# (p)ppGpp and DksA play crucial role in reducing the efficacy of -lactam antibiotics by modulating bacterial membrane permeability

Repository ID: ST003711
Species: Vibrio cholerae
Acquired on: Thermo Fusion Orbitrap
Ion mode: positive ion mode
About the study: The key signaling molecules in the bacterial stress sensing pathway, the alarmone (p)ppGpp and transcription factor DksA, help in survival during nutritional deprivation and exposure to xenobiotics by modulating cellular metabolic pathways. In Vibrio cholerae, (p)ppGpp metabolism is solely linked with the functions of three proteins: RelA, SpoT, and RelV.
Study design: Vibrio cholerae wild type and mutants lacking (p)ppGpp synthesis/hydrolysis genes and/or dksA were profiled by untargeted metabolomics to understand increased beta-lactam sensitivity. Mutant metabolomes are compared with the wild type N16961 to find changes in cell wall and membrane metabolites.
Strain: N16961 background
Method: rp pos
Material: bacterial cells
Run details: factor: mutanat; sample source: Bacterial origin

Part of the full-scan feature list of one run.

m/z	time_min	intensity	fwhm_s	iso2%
277.2649	10.12	8.8e3	52	-
333.3000	10.12	8.3e3	12	-
259.1904	10.15	2.4e4	12	-
615.4961	10.15	2.0e4	61	-
578.5226	10.15	2.0e4	61	-
225.1851	10.15	1.4e4	34	-
144.0656	10.15	1.2e4	82	-
735.4745	10.15	1.1e4	32	-
590.4836	10.15	7.6e3	11	-
265.1773	10.18	3.9e4	9	-
191.1430	10.18	3.4e4	9	-
720.4899	10.18	2.9e4	52	-
202.0331	10.18	9.6e3	23	-
341.2662	10.18	9.3e3	37	-
563.5031	10.18	8.9e3	34	-
313.1987	10.18	8.8e3	29	-
388.3422	10.21	3.7e4	9	-
217.1587	10.21	3.2e4	11	-
673.4804	10.21	2.7e4	44	-
551.8936	10.21	2.7e4	16	-
352.2483	10.21	2.6e4	9	-
366.3731	10.21	1.1e4	7	-
554.8731	10.21	1.1e4	11	-
195.0876	10.21	9.2e3	28	-
207.1743	10.24	3.9e4	44	-
366.2275	10.24	2.1e4	7	-
434.3607	10.24	1.2e4	7	-
337.1357	10.27	3.8e4	7	-
529.8806	10.27	2.3e4	16	-
532.3584	10.27	1.5e4	12	-
527.4028	10.27	1.2e4	7	-
496.4445	10.27	1.2e4	30	-
315.1946	10.30	3.3e4	12	-
441.3728	10.30	2.8e4	11	-
195.1743	10.30	2.5e4	9	-
389.1119	10.30	1.8e4	11	-
749.5342	10.30	1.8e4	46	-
372.7276	10.30	1.6e4	16	-
297.0826	10.30	1.6e4	37	-
761.5327	10.30	1.2e4	23	-
499.2689	10.30	1.2e4	9	-
778.5593	10.30	8.9e3	20	-
256.2999	10.33	3.8e4	7	-
417.1393	10.33	3.3e4	11	-
507.8675	10.33	3.0e4	12	-
408.3085	10.33	2.9e4	7	-
539.2616	10.33	1.8e4	9	-
98.9843	10.33	1.6e4	12	-
289.2162	10.33	1.5e4	25	-
353.3049	10.33	1.3e4	7	-
275.2370	10.33	1.2e4	18	-
401.1670	10.36	2.8e4	14	-
357.2612	10.36	1.9e4	9	-
569.5141	10.36	1.9e4	46	-
775.5488	10.36	1.7e4	52	-
510.3453	10.36	1.7e4	12	-
565.5668	10.36	1.6e4	53	-
313.2346	10.36	1.5e4	14	-
480.3086	10.36	1.1e4	39	-
467.2769	10.36	1.1e4	48	-
387.1514	10.36	9.7e3	7	-
495.4408	10.39	2.8e4	44	-
401.2876	10.39	2.3e4	9	-
485.8544	10.39	2.2e4	11	-
484.3846	10.39	2.1e4	9	-
445.3136	10.39	1.9e4	7	-
489.3402	10.39	1.8e4	7	-
589.5189	10.39	1.8e4	53	-
533.3663	10.39	1.6e4	12	-
206.1023	10.39	1.5e4	87	-
577.3923	10.39	1.4e4	12	-
505.3901	10.39	1.4e4	12	-
488.3321	10.39	1.4e4	9	-
783.5149	10.39	1.3e4	57	-
497.2793	10.39	1.2e4	11	-
621.4189	10.39	1.1e4	9	-
709.4793	10.39	1.1e4	18	-
257.1900	10.39	1.0e4	39	-
325.1774	10.39	9.6e3	34	-
612.5571	10.39	9.5e3	37	-
667.4544	10.39	9.1e3	9	-
882.5707	10.39	8.8e3	16	-
694.4728	10.39	8.4e3	27	-
560.4705	10.39	8.2e3	16	-
660.5767	10.39	7.6e3	21	-
664.4577	10.42	2.7e4	25	-
603.5348	10.42	2.6e4	52	-
523.6562	10.42	2.4e4	7	-
528.4108	10.42	2.0e4	9	-
572.4369	10.42	1.9e4	9	-
245.0508	10.42	1.7e4	146	-
792.5751	10.42	1.5e4	30	-
645.4490	10.42	1.5e4	44	-
444.4051	10.42	1.4e4	14	-
305.2451	10.42	1.4e4	9	-
724.9775	10.42	1.3e4	30	-
440.3584	10.42	1.1e4	12	-
233.1900	10.42	9.2e3	11	-
130.1591	10.42	8.5e3	84	-
678.5075	10.42	7.6e3	11	-
449.3602	10.45	3.6e4	16	-
395.2405	10.45	2.9e4	9	-
282.2791	10.45	2.7e4	11	-
370.7574	10.45	2.3e4	30	-
390.2851	10.45	2.0e4	12	-
463.8414	10.45	1.9e4	11	-
295.2267	10.45	1.5e4	7	-
339.2894	10.45	1.5e4	39	-
552.5074	10.45	1.3e4	52	-
723.9981	10.45	1.2e4	32	-
790.4314	10.45	1.2e4	37	-
281.0483	10.45	1.1e4	132	-
277.2166	10.45	1.1e4	29	-
625.3351	10.45	9.3e3	7	-
722.1670	10.45	8.9e3	11	-
736.8422	10.45	8.2e3	14	-
333.3000	10.45	7.5e3	11	-
316.3092	10.48	3.9e4	14	-
386.7324	10.48	1.3e4	41	-
538.5387	10.48	1.3e4	36	-
354.3731	10.48	1.1e4	16	-
774.4593	10.48	8.6e3	9	-
120.9804	10.48	7.6e3	36	-
284.3312	10.51	3.8e4	12	-
328.3211	10.51	3.7e4	12	-
372.7168	10.51	3.7e4	43	-
391.7541	10.51	1.2e4	41	-
416.3735	10.54	3.3e4	7	-
354.4094	10.54	2.9e4	11	-
245.6157	10.54	2.7e4	5	-
517.4210	10.54	2.5e4	11	-
422.3031	10.54	2.1e4	7	-
263.2370	10.54	1.4e4	7	-
365.2662	10.54	1.4e4	7	-
471.4157	10.54	1.2e4	7	-
685.7101	10.54	1.0e4	27	-
695.3532	10.54	9.6e3	25	-
701.9926	10.54	9.4e3	23	-
457.4364	10.57	2.8e4	12	-
287.2006	10.57	2.7e4	14	-
493.3136	10.57	2.3e4	7	-
513.6430	10.57	2.0e4	11	-
537.3399	10.57	2.0e4	7	-
414.4306	10.57	1.6e4	12	-
400.3058	10.57	8.2e3	7	-
273.2425	10.57	8.1e3	41	-
372.3473	10.59	3.8e4	11	-
469.3288	10.59	3.3e4	11	-
319.2242	10.59	2.8e4	12	-
709.4799	10.59	2.2e4	25	-
69.0700	10.59	1.4e4	323	-
752.5199	10.59	1.3e4	25	-
685.4359	10.62	3.6e4	20	-
537.5353	10.62	3.5e4	36	-
713.5154	10.62	2.7e4	48	-
553.3895	10.62	2.4e4	14	-
330.2099	10.62	2.0e4	7	-
559.5173	10.62	1.5e4	27	-
701.4918	10.62	1.3e4	14	-
417.2156	10.62	1.2e4	9	-
717.9676	10.62	9.7e3	20	-
736.5417	10.62	8.6e3	23	-
681.4841	10.62	7.7e3	28	-
656.5826	10.62	6.4e3	12	-
431.1550	10.65	3.7e4	11	-
306.2767	10.65	3.4e4	7	-
415.1826	10.65	3.0e4	11	-
298.3468	10.65	1.6e4	14	-
353.2662	10.65	1.1e4	21	-
399.2051	10.65	1.1e4	9	-
733.5448	10.65	8.3e3	7	-
355.2150	10.68	3.2e4	7	-
758.5691	10.68	2.5e4	55	-
998.6495	10.68	2.2e4	14	-
253.2164	10.68	2.0e4	11	-
732.5179	10.68	1.3e4	73	-
431.1787	10.68	1.3e4	11	-
433.1554	10.68	1.2e4	9	-
205.1951	10.68	1.2e4	46	-
506.8662	10.68	1.1e4	7	-
269.2114	10.68	9.4e3	18	-
690.2842	10.68	8.2e3	12	-
721.5775	10.68	7.8e3	16	-
690.7353	10.68	7.5e3	7	-
144.1383	10.68	7.3e3	12	-
307.1904	10.71	3.6e4	9	-
329.1724	10.71	2.9e4	7	-
650.4760	10.71	2.7e4	21	-
228.1959	10.71	2.6e4	9	-
704.9577	10.71	1.3e4	16	-
383.1565	10.71	1.1e4	9	-
554.3935	10.71	7.9e3	12	-
696.9750	10.74	2.7e4	14	-
711.9700	10.74	1.1e4	41	-
103.9782	10.74	7.1e3	18	-
194.1176	10.74	7.1e3	20	-
323.2192	10.77	1.6e4	9	-
708.4737	10.77	1.4e4	14	-
736.8412	10.77	7.7e3	9	-
74.0602	10.77	7.5e3	39	-
